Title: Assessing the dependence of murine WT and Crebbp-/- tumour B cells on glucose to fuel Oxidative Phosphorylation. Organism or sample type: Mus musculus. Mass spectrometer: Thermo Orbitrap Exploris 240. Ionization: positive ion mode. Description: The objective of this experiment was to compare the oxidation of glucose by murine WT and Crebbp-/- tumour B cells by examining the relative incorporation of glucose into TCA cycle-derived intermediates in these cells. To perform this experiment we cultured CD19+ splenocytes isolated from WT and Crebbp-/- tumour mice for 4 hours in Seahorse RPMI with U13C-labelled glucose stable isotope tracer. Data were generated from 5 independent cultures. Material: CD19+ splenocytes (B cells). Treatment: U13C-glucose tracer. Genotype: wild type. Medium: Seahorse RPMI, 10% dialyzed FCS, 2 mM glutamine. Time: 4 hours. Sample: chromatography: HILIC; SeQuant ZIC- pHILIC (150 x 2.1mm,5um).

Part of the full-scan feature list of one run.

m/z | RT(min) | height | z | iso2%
508.377 | 2.61 | 3.6e5 | - | -
99.055 | 2.61 | 3.6e5 | - | -
480.345 | 2.61 | 3.5e5 | - | -
438.298 | 2.61 | 3.5e5 | - | -
128.082 | 2.61 | 3.1e5 | - | -
466.330 | 2.61 | 2.9e5 | - | -
538.387 | 2.61 | 2.9e5 | - | -
240.171 | 2.61 | 2.8e5 | - | -
110.060 | 2.61 | 2.5e5 | - | -
398.327 | 2.61 | 2.5e5 | - | -
162.128 | 2.61 | 2.3e5 | - | -
544.340 | 2.61 | 2.1e5 | - | -
272.113 | 2.61 | 2.0e5 | - | -
256.166 | 2.61 | 1.9e5 | - | -
336.181 | 2.61 | 1.8e5 | - | -
284.295 | 2.61 | 1.6e5 | - | -
438.379 | 2.61 | 1.5e5 | - | -
426.358 | 2.61 | 1.5e5 | - | -
428.374 | 2.61 | 1.4e5 | - | -
111.055 | 2.61 | 1.3e5 | - | -
213.149 | 2.61 | 1.3e5 | - | -
602.349 | 2.61 | 1.3e5 | - | -
181.134 | 2.61 | 1.2e5 | - | -
89.060 | 2.61 | 1.2e5 | - | -
758.222 | 2.61 | 1.1e5 | - | -
109.076 | 2.61 | 9.7e4 | - | -
197.117 | 2.61 | 9.0e4 | - | -
82.053 | 2.61 | 8.5e4 | - | -
251.185 | 2.61 | 7.7e4 | - | -
211.133 | 2.61 | 7.4e4 | - | -
294.134 | 2.61 | 7.4e4 | - | -
513.394 | 2.61 | 7.0e4 | - | -
215.158 | 2.61 | 6.2e4 | - | -
318.170 | 2.61 | 6.2e4 | - | -
253.216 | 2.61 | 5.6e4 | - | -
343.296 | 2.62 | 7.4e5 | - | -
518.322 | 2.62 | 6.5e5 | 1 | -
394.190 | 2.62 | 6.5e5 | - | -
344.280 | 2.62 | 6.3e5 | - | -
416.337 | 2.62 | 6.0e5 | - | -
454.293 | 2.62 | 5.3e5 | - | -
214.253 | 2.62 | 5.3e5 | - | -
388.306 | 2.62 | 4.8e5 | - | -
288.217 | 2.62 | 4.5e5 | - | -
261.121 | 2.62 | 4.4e5 | - | -
232.118 | 2.62 | 3.9e5 | - | -
237.123 | 2.62 | 3.8e5 | - | -
260.128 | 2.62 | 3.6e5 | - | -
226.107 | 2.62 | 3.3e5 | - | -
183.102 | 2.62 | 3.3e5 | - | -
360.275 | 2.62 | 3.2e5 | - | -
316.285 | 2.62 | 3.1e5 | - | -
134.081 | 2.62 | 3.0e5 | - | -
201.112 | 2.62 | 3.0e5 | - | -
126.091 | 2.62 | 2.9e5 | - | -
202.107 | 2.62 | 2.7e5 | - | -
244.133 | 2.62 | 2.6e5 | - | -
225.123 | 2.62 | 2.5e5 | - | -
316.248 | 2.62 | 2.4e5 | - | -
392.192 | 2.62 | 2.4e5 | - | -
198.112 | 2.62 | 2.4e5 | - | -
198.149 | 2.62 | 2.3e5 | - | -
399.213 | 2.62 | 2.2e5 | - | -
184.133 | 2.62 | 2.1e5 | - | -
180.102 | 2.62 | 2.1e5 | - | -
230.175 | 2.62 | 2.1e5 | - | -
251.139 | 2.62 | 2.1e5 | - | -
311.197 | 2.62 | 2.0e5 | - | -
212.164 | 2.62 | 2.0e5 | - | -
209.128 | 2.62 | 1.9e5 | - | -
210.112 | 2.62 | 1.9e5 | - | -
217.155 | 2.62 | 1.8e5 | - | -
244.118 | 2.62 | 1.8e5 | - | -
272.186 | 2.62 | 1.8e5 | - | -
224.128 | 2.62 | 1.7e5 | - | -
208.097 | 2.62 | 1.7e5 | - | -
216.159 | 2.62 | 1.6e5 | - | -
258.170 | 2.62 | 1.6e5 | - | -
227.139 | 2.62 | 1.5e5 | - | -
240.123 | 2.62 | 1.4e5 | - | -
215.094 | 2.62 | 1.4e5 | - | -
183.113 | 2.62 | 1.4e5 | - | -
202.144 | 2.62 | 1.4e5 | - | -
112.076 | 2.62 | 1.3e5 | - | -
200.128 | 2.62 | 1.3e5 | - | -
286.201 | 2.62 | 1.3e5 | - | -
167.118 | 2.62 | 1.3e5 | - | -
574.318 | 2.62 | 1.2e5 | - | -
295.165 | 2.62 | 1.2e5 | - | -
300.144 | 2.62 | 1.2e5 | - | -
246.134 | 2.62 | 1.2e5 | - | -
186.112 | 2.62 | 1.1e5 | - | -
268.154 | 2.62 | 1.1e5 | - | -
264.160 | 2.62 | 1.0e5 | - | -
374.181 | 2.62 | 9.9e4 | - | -
216.123 | 2.62 | 9.7e4 | - | -
314.269 | 2.62 | 9.5e4 | - | -
195.113 | 2.62 | 8.8e4 | - | -
185.117 | 2.62 | 8.8e4 | - | -
283.165 | 2.62 | 8.5e4 | - | -
299.160 | 2.62 | 8.4e4 | - | -
227.128 | 2.62 | 8.2e4 | - | -
195.138 | 2.62 | 8.2e4 | - | -
182.081 | 2.62 | 8.2e4 | - | -
207.065 | 2.62 | 7.9e4 | - | -
182.118 | 2.62 | 7.9e4 | - | -
226.993 | 2.62 | 7.7e4 | - | -
331.186 | 2.62 | 7.4e4 | - | -
184.097 | 2.62 | 7.4e4 | - | -
221.129 | 2.62 | 7.3e4 | - | -
251.092 | 2.62 | 7.1e4 | - | -
286.238 | 2.62 | 6.9e4 | - | -
143.082 | 2.62 | 6.8e4 | - | -
213.112 | 2.62 | 6.8e4 | - | -
211.144 | 2.62 | 6.6e4 | - | -
274.201 | 2.62 | 6.2e4 | - | -
79.029 | 2.62 | 6.0e4 | - | -
139.050 | 2.64 | 3.9e5 | - | -
86.060 | 2.64 | 3.5e5 | - | -
113.071 | 2.64 | 2.8e5 | - | -
315.301 | 2.64 | 2.8e5 | - | -
342.202 | 2.64 | 1.9e5 | - | -
340.358 | 2.64 | 1.7e5 | - | -
506.206 | 2.64 | 1.4e5 | - | -
259.129 | 2.64 | 1.3e5 | - | -
505.222 | 2.64 | 1.2e5 | - | -
318.155 | 2.64 | 1.1e5 | - | -
168.066 | 2.64 | 1.1e5 | - | -
142.086 | 2.64 | 9.9e4 | - | -
168.102 | 2.64 | 8.4e4 | - | -
261.160 | 2.64 | 7.7e4 | - | -
97.040 | 2.64 | 7.1e4 | - | -
227.103 | 2.64 | 6.1e4 | - | -
274.165 | 2.64 | 5.0e4 | - | -
212.090 | 2.67 | 2.9e5 | - | -
174.112 | 2.67 | 1.0e5 | - | -
198.124 | 2.67 | 7.4e4 | - | -
440.149 | 2.67 | 7.0e4 | - | -
152.047 | 2.67 | 6.0e4 | - | -
246.170 | 2.69 | 7.9e5 | 1 | -
332.331 | 2.69 | 7.0e5 | 1 | -
168.113 | 2.69 | 5.6e4 | - | -
372.319 | 2.69 | 5.1e4 | - | -
138.066 | 2.69 | 4.0e4 | - | -
280.121 | 2.70 | 2.1e5 | - | -
342.337 | 2.70 | 5.2e4 | - | -
270.316 | 2.70 | 5.1e4 | - | -
85.076 | 2.72 | 7.3e5 | - | -
194.085 | 2.72 | 6.6e5 | - | -
98.071 | 2.72 | 6.4e5 | - | -
103.087 | 2.72 | 5.5e5 | - | -
124.087 | 2.72 | 2.6e5 | - | -
150.113 | 2.72 | 8.0e4 | - | -
445.667 | 2.72 | 5.0e4 | - | -
328.202 | 2.73 | 4.3e4 | - | -
212.088 | 2.75 | 2.4e5 | - | -
290.196 | 2.75 | 4.4e4 | - | -
118.123 | 2.75 | 4.4e4 | - | -
194.085 | 2.78 | 7.3e5 | - | -
334.311 | 2.78 | 8.8e4 | - | -
284.331 | 2.78 | 4.6e4 | - | -
402.358 | 2.78 | 4.0e4 | - | -
212.099 | 2.79 | 6.5e5 | 1 | -
316.162 | 2.79 | 7.7e4 | - | -
164.092 | 2.79 | 7.1e4 | - | -
146.980 | 2.79 | 5.0e4 | - | -
285.185 | 2.79 | 5.0e4 | - | -
340.123 | 2.79 | 4.6e4 | - | -
656.253 | 2.81 | 1.6e5 | 1 | -
467.147 | 2.81 | 4.3e4 | - | -
288.181 | 2.81 | 4.2e4 | - | -
317.154 | 2.82 | 4.1e4 | - | -
339.621 | 2.84 | 1.7e5 | - | -
175.133 | 2.86 | 4.4e4 | - | -
212.033 | 2.87 | 7.0e4 | - | -
166.975 | 2.87 | 5.2e4 | - | -
212.138 | 2.87 | 4.9e4 | - | -
306.307 | 2.87 | 4.2e4 | - | -
236.073 | 2.89 | 1.4e5 | - | -
245.113 | 2.90 | 6.0e4 | - | -
182.085 | 2.90 | 5.0e4 | - | -
103.087 | 2.92 | 5.8e5 | - | -
180.065 | 2.92 | 2.1e5 | - | -
98.071 | 2.92 | 2.0e5 | - | -
101.071 | 2.92 | 1.4e5 | - | -
122.071 | 2.92 | 5.3e4 | - | -
415.212 | 2.92 | 4.0e4 | - | -
250.051 | 2.93 | 4.0e5 | - | -
550.709 | 2.93 | 5.4e4 | - | -
536.140 | 2.93 | 5.0e4 | - | -
290.035 | 2.93 | 4.6e4 | - | -
295.227 | 2.93 | 4.3e4 | - | -
242.100 | 2.95 | 1.6e5 | - | -
461.139 | 2.95 | 5.6e4 | - | -
238.092 | 2.95 | 5.3e4 | - | -
256.059 | 2.98 | 6.1e4 | - | -
212.084 | 3.01 | 5.9e4 | - | -
150.113 | 3.06 | 1.3e5 | - | -
179.126 | 3.06 | 5.5e4 | - | -
194.085 | 3.08 | 7.3e5 | - | -
239.106 | 3.08 | 7.0e5 | - | -
634.173 | 3.09 | 5.4e4 | - | -
479.192 | 3.11 | 6.4e5 | 1 | 7
484.209 | 3.11 | 1.6e5 | 1 | -
212.110 | 3.11 | 4.0e4 | - | -
273.121 | 3.12 | 5.6e5 | 1 | -
98.071 | 3.14 | 5.6e5 | - | -
212.089 | 3.14 | 2.5e5 | - | -
101.071 | 3.14 | 1.6e5 | - | -
211.997 | 3.14 | 6.5e4 | - | -
612.191 | 3.14 | 5.4e4 | - | -
194.085 | 3.15 | 6.9e5 | - | -
276.181 | 3.15 | 4.5e5 | 1 | -
401.102 | 3.15 | 1.4e5 | - | -
157.170 | 3.15 | 8.8e4 | - | -
272.118 | 3.15 | 6.3e4 | - | -
190.014 | 3.15 | 5.3e4 | - | -
269.101 | 3.15 | 4.9e4 | - | -
423.084 | 3.17 | 7.6e4 | - | -
275.128 | 3.17 | 4.7e4 | - | -
496.421 | 3.20 | 4.5e4 | - | -
212.089 | 3.22 | 2.5e5 | - | -
230.118 | 3.23 | 3.9e4 | - | -
124.087 | 3.26 | 5.9e5 | - | -
101.071 | 3.26 | 4.1e5 | - | -
126.103 | 3.26 | 1.4e5 | - | -
140.082 | 3.26 | 1.0e5 | - | -
178.123 | 3.30 | 4.1e5 | - | -
136.062 | 3.30 | 2.5e5 | - | -
114.055 | 3.30 | 5.5e4 | - | -
570.458 | 3.31 | 3.9e4 | - | -
267.232 | 3.33 | 4.2e4 | - | -
257.211 | 3.33 | 4.0e4 | - | -
213.185 | 3.34 | 6.0e4 | - | -
199.169 | 3.36 | 7.3e4 | - | -
210.134 | 3.39 | 1.8e5 | - | -
115.087 | 3.40 | 5.4e4 | - | -
185.154 | 3.42 | 4.4e4 | - | -
279.232 | 3.42 | 4.1e4 | - | -
325.154 | 3.45 | 4.5e4 | - | -
114.066 | 3.47 | 2.8e5 | - | -
98.071 | 3.50 | 6.5e5 | - | -
85.076 | 3.50 | 5.4e5 | - | -
103.087 | 3.50 | 2.9e5 | - | -
124.087 | 3.50 | 1.8e5 | - | -
212.090 | 3.51 | 2.5e5 | - | -
394.046 | 3.51 | 7.0e4 | - | -
166.072 | 3.53 | 1.0e5 | - | -
194.085 | 3.56 | 6.9e5 | - | -
146.118 | 3.56 | 4.2e4 | - | -
212.099 | 3.61 | 5.7e5 | - | -
189.073 | 3.62 | 2.4e5 | - | -
229.155 | 3.62 | 1.0e5 | - | -
167.090 | 3.64 | 1.4e5 | - | -
377.174 | 3.64 | 4.0e4 | - | -
343.187 | 3.65 | 4.1e4 | - | -
120.081 | 3.68 | 2.3e5 | - | -
319.055 | 3.70 | 1.2e5 | - | -
530.143 | 3.75 | 5.1e4 | - | -
183.080 | 3.75 | 4.8e4 | - | -
229.143 | 3.75 | 4.3e4 | - | -
276.181 | 3.76 | 4.0e4 | - | -
298.115 | 3.78 | 4.5e4 | - | -
103.087 | 3.81 | 6.2e5 | - | -
98.071 | 3.81 | 3.6e5 | - | -
101.071 | 3.81 | 1.5e5 | - | -
124.087 | 3.81 | 1.4e5 | - | -
97.076 | 3.81 | 4.4e4 | - | -
171.102 | 3.81 | 4.2e4 | - | -
253.264 | 3.86 | 4.4e4 | - | -
85.076 | 3.87 | 7.3e5 | - | -
103.087 | 3.87 | 4.8e5 | - | -
229.180 | 3.90 | 4.0e4 | - | -
458.671 | 3.92 | 6.0e4 | - | -
362.086 | 3.92 | 4.4e4 | - | -
159.028 | 3.94 | 8.0e4 | - | -
239.097 | 3.94 | 5.5e4 | - | -
188.128 | 3.94 | 4.1e4 | - | -
112.087 | 3.95 | 7.8e5 | - | -
137.046 | 3.95 | 6.8e5 | 1 | -
281.150 | 3.95 | 4.9e4 | - | -
336.311 | 3.95 | 4.3e4 | - | -
472.176 | 3.97 | 3.5e5 | - | -
759.223 | 3.97 | 4.8e4 | - | -
212.138 | 3.97 | 4.7e4 | - | -
239.100 | 3.98 | 7.3e4 | - | -
172.072 | 3.98 | 6.7e4 | - | -
240.106 | 3.98 | 5.7e4 | - | -
172.152 | 3.98 | 4.2e4 | - | -
499.187 | 4.00 | 1.1e5 | - | -
710.275 | 4.00 | 6.5e4 | - | -
300.253 | 4.00 | 4.4e4 | - | -
688.293 | 4.00 | 4.2e4 | - | -
194.085 | 4.01 | 7.1e5 | - | -
477.205 | 4.01 | 4.0e5 | 1 | 9
409.212 | 4.01 | 3.1e5 | 1 | -
277.062 | 4.01 | 1.7e5 | - | -
417.198 | 4.01 | 1.3e5 | 1 | -
103.087 | 4.03 | 4.2e5 | - | -
98.071 | 4.03 | 2.2e5 | - | -
101.071 | 4.03 | 1.8e5 | - | -
683.264 | 4.03 | 1.0e5 | 1 | -
283.070 | 4.03 | 7.9e4 | - | -
240.103 | 4.03 | 5.3e4 | - | -
197.154 | 4.03 | 5.3e4 | - | -
432.183 | 4.03 | 4.2e4 | - | -
212.089 | 4.04 | 2.3e5 | - | -
239.098 | 4.04 | 7.1e4 | - | -
473.180 | 4.04 | 6.7e4 | - | -
239.112 | 4.04 | 6.5e4 | - | -
183.138 | 4.04 | 4.3e4 | - | -
88.076 | 4.06 | 3.2e5 | - | -
511.108 | 4.06 | 6.8e4 | - | -
117.102 | 4.06 | 6.4e4 | - | -
229.155 | 4.06 | 4.2e4 | - | -
227.128 | 4.06 | 4.1e4 | - | -
144.102 | 4.07 | 5.3e4 | - | -
338.342 | 4.07 | 4.8e4 | - | -
194.085 | 4.09 | 7.0e5 | - | -
370.201 | 4.09 | 5.9e4 | - | -
98.071 | 4.11 | 6.1e5 | - | -
212.090 | 4.11 | 3.0e5 | - | -
186.124 | 4.11 | 2.7e5 | - | -
539.163 | 4.11 | 4.1e4 | - | -
171.108 | 4.11 | 3.9e4 | - | -
112.051 | 4.14 | 1.2e5 | - | -
101.071 | 4.15 | 2.6e5 | - | -
124.087 | 4.15 | 1.6e5 | - | -
87.055 | 4.15 | 7.5e4 | - | -
186.124 | 4.17 | 3.0e5 | - | -
242.158 | 4.17 | 6.1e4 | - | -
262.165 | 4.18 | 1.1e5 | - | -
204.116 | 4.18 | 8.9e4 | - | -
164.092 | 4.18 | 5.4e4 | - | -
283.263 | 4.20 | 4.8e4 | - | -
130.050 | 4.22 | 5.8e4 | - | -
76.076 | 4.22 | 5.4e4 | - | -
98.071 | 4.25 | 2.9e5 | - | -
215.094 | 4.25 | 1.0e5 | - | -
179.064 | 4.25 | 4.7e4 | - | -
104.107 | 4.28 | 6.5e4 | - | -
173.117 | 4.28 | 4.1e4 | - | -
297.279 | 4.29 | 4.5e4 | - | -
167.118 | 4.29 | 4.1e4 | - | -
514.312 | 4.31 | 1.3e5 | 1 | -
343.190 | 4.32 | 5.6e4 | - | -
100.074 | 4.34 | 4.9e4 | - | -
207.149 | 4.34 | 4.1e4 | - | -
85.076 | 4.39 | 7.1e5 | - | -
103.087 | 4.39 | 5.1e5 | - | -
98.071 | 4.39 | 2.5e5 | - | -
101.071 | 4.39 | 1.6e5 | - | -
124.087 | 4.39 | 1.4e5 | - | -
122.071 | 4.39 | 5.4e4 | - | -
224.092 | 4.39 | 4.2e4 | - | -
212.099 | 4.40 | 5.1e5 | - | -
186.124 | 4.40 | 3.1e5 | - | -
226.994 | 4.40 | 5.1e4 | - | -
304.175 | 4.40 | 4.0e4 | - | -
162.076 | 4.42 | 1.3e5 | - | -
172.116 | 4.43 | 3.7e5 | - | -
199.097 | 4.43 | 4.7e4 | - | -
277.155 | 4.43 | 4.5e4 | - | -
169.122 | 4.43 | 4.2e4 | - | -
215.094 | 4.45 | 1.1e5 | - | -
145.049 | 4.45 | 5.7e4 | - | -
175.133 | 4.45 | 4.0e4 | - | -
204.116 | 4.47 | 3.6e5 | - | -
198.128 | 4.47 | 6.8e4 | - | -
204.137 | 4.47 | 5.5e4 | - | -
204.109 | 4.47 | 5.4e4 | - | -
421.233 | 4.47 | 4.2e4 | - | -
204.114 | 4.48 | 1.3e5 | - | -
204.163 | 4.50 | 7.9e4 | - | -
215.128 | 4.50 | 4.5e4 | - | -
294.134 | 4.50 | 4.0e4 | - | -
421.174 | 4.50 | 4.0e4 | - | -
127.073 | 4.51 | 5.1e4 | - | -
189.139 | 4.51 | 4.7e4 | - | -
239.164 | 4.51 | 4.7e4 | - | -
242.223 | 4.53 | 8.2e4 | - | -
496.421 | 4.53 | 4.9e4 | - | -
230.118 | 4.53 | 4.1e4 | - | -
205.120 | 4.54 | 2.4e5 | - | -
539.163 | 4.54 | 5.2e4 | - | -
336.311 | 4.54 | 4.8e4 | - | -
288.253 | 4.54 | 4.3e4 | - | -
204.118 | 4.56 | 3.4e5 | - | -
85.029 | 4.56 | 7.8e4 | - | -
204.085 | 4.56 | 5.4e4 | - | -
512.416 | 4.56 | 4.9e4 | - | -
226.994 | 4.56 | 4.7e4 | - | -
269.175 | 4.56 | 4.4e4 | - | -
204.117 | 4.57 | 4.0e5 | - | -
309.181 | 4.57 | 4.5e4 | - | -
166.975 | 4.59 | 5.0e4 | - | -
149.023 | 4.61 | 5.8e4 | - | -
272.113 | 4.61 | 4.9e4 | - | -
243.134 | 4.61 | 4.3e4 | - | -
189.087 | 4.62 | 6.5e4 | - | -
